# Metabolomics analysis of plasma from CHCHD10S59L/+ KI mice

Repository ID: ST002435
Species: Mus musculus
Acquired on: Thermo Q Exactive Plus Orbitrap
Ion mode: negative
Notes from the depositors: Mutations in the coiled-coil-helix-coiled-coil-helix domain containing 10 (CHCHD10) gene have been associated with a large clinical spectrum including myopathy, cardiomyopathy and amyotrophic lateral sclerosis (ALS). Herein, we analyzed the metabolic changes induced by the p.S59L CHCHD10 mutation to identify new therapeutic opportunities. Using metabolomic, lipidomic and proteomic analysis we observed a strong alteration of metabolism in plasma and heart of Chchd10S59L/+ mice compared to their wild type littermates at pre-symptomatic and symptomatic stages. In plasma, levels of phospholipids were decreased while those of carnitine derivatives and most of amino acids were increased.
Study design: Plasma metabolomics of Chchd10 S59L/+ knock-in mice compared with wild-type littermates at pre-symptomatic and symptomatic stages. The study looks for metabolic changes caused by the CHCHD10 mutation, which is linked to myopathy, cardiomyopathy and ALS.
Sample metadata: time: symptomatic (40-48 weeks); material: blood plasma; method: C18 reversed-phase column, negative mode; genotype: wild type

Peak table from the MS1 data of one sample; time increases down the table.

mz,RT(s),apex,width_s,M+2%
748.307,796,6.5e5,2,11
552.310,796,2.4e5,6,-
816.294,796,2.3e5,2,-
602.303,797,2.4e5,4,-
444.973,797,2.2e5,5,-
615.341,797,2.0e5,5,-
792.294,797,2.0e5,3,-
724.307,797,6.4e5,5,-
351.203,797,5.3e5,2,-
342.114,798,2.1e5,3,-
224.129,798,7.1e5,11,-
503.340,798,2.0e5,3,-
528.309,799,4.4e5,3,-
321.244,799,3.0e5,10,-
636.262,799,6.7e5,10,-
252.073,799,2.2e5,13,-
567.340,799,9.9e5,7,-
578.303,799,2.8e5,5,37
535.386,799,2.3e5,6,-
520.376,799,2.0e5,4,-
650.278,799,8.4e5,9,-
694.290,799,8.0e5,10,-
209.085,799,2.4e5,12,-
702.312,799,2.1e5,10,-
554.303,800,1.2e6,9,-
157.011,800,3.3e5,7,-
519.252,800,2.2e5,3,-
556.300,800,4.4e5,7,-
555.306,800,3.8e5,9,-
637.265,800,3.2e5,8,-
339.254,800,2.1e5,2,-
477.426,800,2.1e5,8,-
437.291,801,3.9e5,4,-
415.271,801,3.3e5,3,-
279.233,802,5.1e5,8,-
441.286,802,4.4e5,3,-
555.280,802,3.8e5,3,-
622.291,802,2.9e5,10,-
293.249,802,2.5e5,3,-
365.231,802,2.4e5,3,-
